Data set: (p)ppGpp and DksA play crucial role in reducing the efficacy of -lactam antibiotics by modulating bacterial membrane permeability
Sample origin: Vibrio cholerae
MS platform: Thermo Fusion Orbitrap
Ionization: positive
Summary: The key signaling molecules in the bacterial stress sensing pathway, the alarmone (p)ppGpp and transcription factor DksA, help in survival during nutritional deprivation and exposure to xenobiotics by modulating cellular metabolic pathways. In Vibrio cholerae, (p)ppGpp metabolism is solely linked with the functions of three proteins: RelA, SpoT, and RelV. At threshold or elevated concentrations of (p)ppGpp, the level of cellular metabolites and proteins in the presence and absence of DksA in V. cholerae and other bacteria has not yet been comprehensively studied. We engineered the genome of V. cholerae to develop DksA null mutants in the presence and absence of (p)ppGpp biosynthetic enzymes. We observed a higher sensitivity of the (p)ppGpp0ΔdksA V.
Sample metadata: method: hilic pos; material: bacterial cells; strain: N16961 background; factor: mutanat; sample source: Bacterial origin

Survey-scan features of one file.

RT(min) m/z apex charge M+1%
2.29 884.4963 1.2e4 - -
2.29 878.5051 1.1e4 - -
2.29 505.1835 9.9e3 - -
2.29 868.5226 9.9e3 - -
2.29 906.3870 9.4e3 - -
2.29 172.8514 7.7e3 - -
2.29 276.2535 6.4e3 - -
2.29 760.4613 6.2e3 - -
2.29 922.3608 5.8e3 - -
2.29 892.4099 5.1e3 - -
2.29 447.2421 4.8e3 - -
2.29 273.1673 4.5e3 - -
2.32 414.2153 2.8e4 1 21
2.32 186.8283 2.6e4 - -
2.32 473.2648 2.3e4 - -
2.32 193.1084 2.0e4 - -
2.32 453.1675 1.4e4 - -
2.32 488.5507 1.4e4 - -
2.32 721.5066 1.1e4 1 52
2.32 258.1701 1.1e4 - -
2.32 304.7427 1.0e4 - -
2.32 903.4289 8.9e3 - -
2.32 602.4705 8.3e3 - -
2.32 901.4315 7.9e3 - -
2.32 927.3161 7.7e3 - -
2.32 739.5317 7.6e3 - -
2.32 456.6025 7.5e3 - -
2.32 316.2344 7.1e3 - -
2.32 296.1371 6.3e3 - -
2.32 306.7400 5.7e3 - -
2.32 474.5740 5.6e3 - -
2.32 385.2739 5.3e3 - -
2.32 570.4579 5.0e3 - -
2.32 926.3554 4.7e3 - -
2.32 269.2111 4.3e3 - -
2.35 334.6935 3.8e4 - -
2.35 338.6881 3.7e4 - -
2.35 326.3783 2.7e4 - -
2.35 244.2635 2.5e4 - -
2.35 235.1540 2.2e4 - -
2.35 150.0775 2.0e4 - -
2.35 486.5532 2.0e4 - -
2.35 188.9021 1.6e4 - -
2.35 252.1092 1.3e4 - -
2.35 235.1190 1.1e4 - -
2.35 258.1085 7.4e3 - -
2.35 904.3896 6.7e3 - -
2.35 692.3768 6.7e3 - -
2.35 924.3580 6.6e3 - -
2.35 905.4260 6.4e3 - -
2.35 911.3418 5.9e3 - -
2.35 636.4155 5.9e3 - -
2.35 890.4127 5.6e3 - -
2.35 945.2872 4.8e3 - -
2.35 90.0551 4.5e3 - -
2.35 578.3172 4.3e3 - -
2.38 114.8940 4.2e4 - -
2.38 248.7813 1.2e4 - -
2.38 297.2173 9.3e3 - -
2.38 908.3842 7.8e3 - -
2.38 284.2949 7.0e3 - -
2.38 556.2754 6.8e3 - -
2.38 634.4188 6.0e3 - -
2.38 282.2792 5.9e3 - -
2.38 582.4227 5.8e3 - -
2.38 931.3108 5.7e3 - -
2.38 409.2716 5.1e3 - -
2.38 218.1541 4.9e3 - -
2.38 190.8232 4.7e3 - -
2.40 412.6206 2.8e4 - -
2.40 246.7840 2.6e4 - -
2.40 318.7195 2.4e4 - -
2.40 679.5118 2.3e4 1 37
2.40 188.8252 1.9e4 - -
2.40 408.6261 1.7e4 - -
2.40 542.5145 1.5e4 - -
2.40 681.4838 1.4e4 - -
2.40 170.8544 9.7e3 - -
2.40 345.7386 8.9e3 - -
2.40 137.0595 8.0e3 - -
2.40 324.7115 7.4e3 - -
2.40 759.2223 6.9e3 - -
2.40 525.2809 6.7e3 - -
2.40 899.4339 6.3e3 - -
2.40 867.4862 5.7e3 - -
2.40 569.5335 5.4e3 - -
2.40 925.3184 5.2e3 - -
2.40 950.2432 5.1e3 - -
2.40 394.3468 5.0e3 - -
2.40 538.1628 5.0e3 - -
2.40 329.1726 4.5e3 - -
2.40 507.2947 4.3e3 - -
2.43 218.1751 3.5e4 1 17
2.43 122.9246 2.1e4 - -
2.43 165.0509 1.5e4 - -
2.43 360.3626 1.3e4 - -
2.43 261.0372 1.3e4 - -
2.43 206.0668 1.2e4 - -
2.43 258.2792 1.1e4 - -
2.43 216.1595 1.1e4 - -
2.43 398.6440 1.1e4 - -
2.43 526.5405 9.4e3 - -
2.43 571.8865 7.4e3 - -
2.43 280.1625 6.6e3 - -
2.43 910.3814 5.7e3 - -
2.43 359.9835 5.5e3 - -
2.43 172.1526 4.9e3 - -
2.43 589.8579 4.8e3 - -
2.43 338.3419 4.7e3 - -
2.43 511.1941 4.6e3 - -
2.43 151.0965 4.2e3 - -
2.46 140.0020 4.3e4 - -
2.46 152.0567 4.1e4 - -
2.46 181.0285 4.1e4 - -
2.46 395.3997 2.1e4 - -
2.46 475.9541 1.6e4 - -
2.46 83.0605 1.5e4 - -
2.46 282.1197 1.2e4 - -
2.46 327.1068 1.2e4 - -
2.46 248.2221 1.1e4 - -
2.46 408.9024 9.5e3 - -
2.46 220.9016 7.1e3 - -
2.46 309.2466 6.7e3 - -
2.46 569.8893 6.3e3 - -
2.46 200.0231 5.1e3 - -
2.46 196.9524 4.9e3 - -
2.46 913.3390 4.9e3 - -
2.49 222.9770 2.4e4 - -
2.49 296.9096 2.1e4 - -
2.49 305.2687 2.0e4 1 23
2.49 422.0242 1.3e4 - -
2.49 280.9357 1.2e4 - -
2.49 188.0918 9.7e3 - -
2.49 368.4252 8.7e3 - -
2.49 413.2172 8.4e3 - -
2.49 511.9307 7.8e3 - -
2.49 384.1627 7.6e3 - -
2.49 139.1482 5.9e3 - -
2.49 123.0918 5.1e3 - -
2.52 384.7721 1.4e4 - -
2.52 585.8632 9.1e3 - -
2.52 410.8997 7.7e3 - -
2.52 331.1250 7.6e3 - -
2.52 929.3135 6.4e3 - -
2.52 384.8200 6.2e3 - -
2.52 325.1018 5.6e3 - -
2.52 548.6594 5.2e3 - -
2.52 364.3423 5.1e3 - -
2.55 138.0429 4.4e4 - -
2.55 182.1037 4.3e4 1 9
2.55 195.0989 3.7e4 - -
2.55 437.9981 3.3e4 1 18
2.55 295.0663 2.8e4 - -
2.55 170.0924 2.7e4 - -
2.55 175.9988 2.6e4 - -
2.55 526.3615 1.1e4 - -
2.55 215.1391 8.9e3 - -
2.55 214.9557 8.1e3 - -
2.55 530.6880 6.6e3 - -
2.55 532.6852 6.5e3 - -
2.55 104.9924 5.3e3 - -
2.55 546.6620 5.2e3 - -
2.55 467.1679 4.9e3 - -
2.58 166.9508 3.0e4 - -
2.58 348.0915 2.6e4 - -
2.58 114.0663 8.9e3 - -
2.58 499.3380 8.3e3 - -
2.58 327.0936 8.2e3 - -
2.58 396.8001 7.4e3 - -
2.58 380.8255 7.0e3 - -
2.58 81.0449 5.3e3 - -
2.58 659.7961 5.1e3 - -
2.58 502.9730 4.9e3 - -
2.61 318.3156 2.9e4 - -
2.61 404.1427 2.3e4 - -
2.61 366.0637 2.0e4 - -
2.61 196.9837 1.9e4 - -
2.61 500.1041 1.0e4 - -
2.61 382.8227 8.5e3 - -
2.61 119.0353 8.0e3 - -
2.61 398.7966 7.8e3 - -
2.61 356.9652 6.8e3 - -
2.61 137.0310 5.9e3 - -
2.61 663.7903 5.6e3 - -
2.61 108.0809 4.9e3 - -
2.61 308.2794 4.4e3 - -
2.64 477.9515 8.1e3 - -
2.64 331.2341 7.0e3 - -
2.64 513.9280 6.6e3 - -
2.64 137.0258 6.4e3 - -
2.64 332.2179 6.4e3 - -
2.67 402.0215 1.0e4 - -
2.67 290.2325 8.5e3 - -
2.70 212.2373 1.3e4 - -
2.70 273.1809 1.0e4 - -
2.70 587.8606 9.9e3 - -
2.70 310.2225 5.4e3 - -
2.70 298.0971 4.5e3 - -
2.73 305.7161 1.8e4 - -
2.73 302.8940 1.7e4 - -
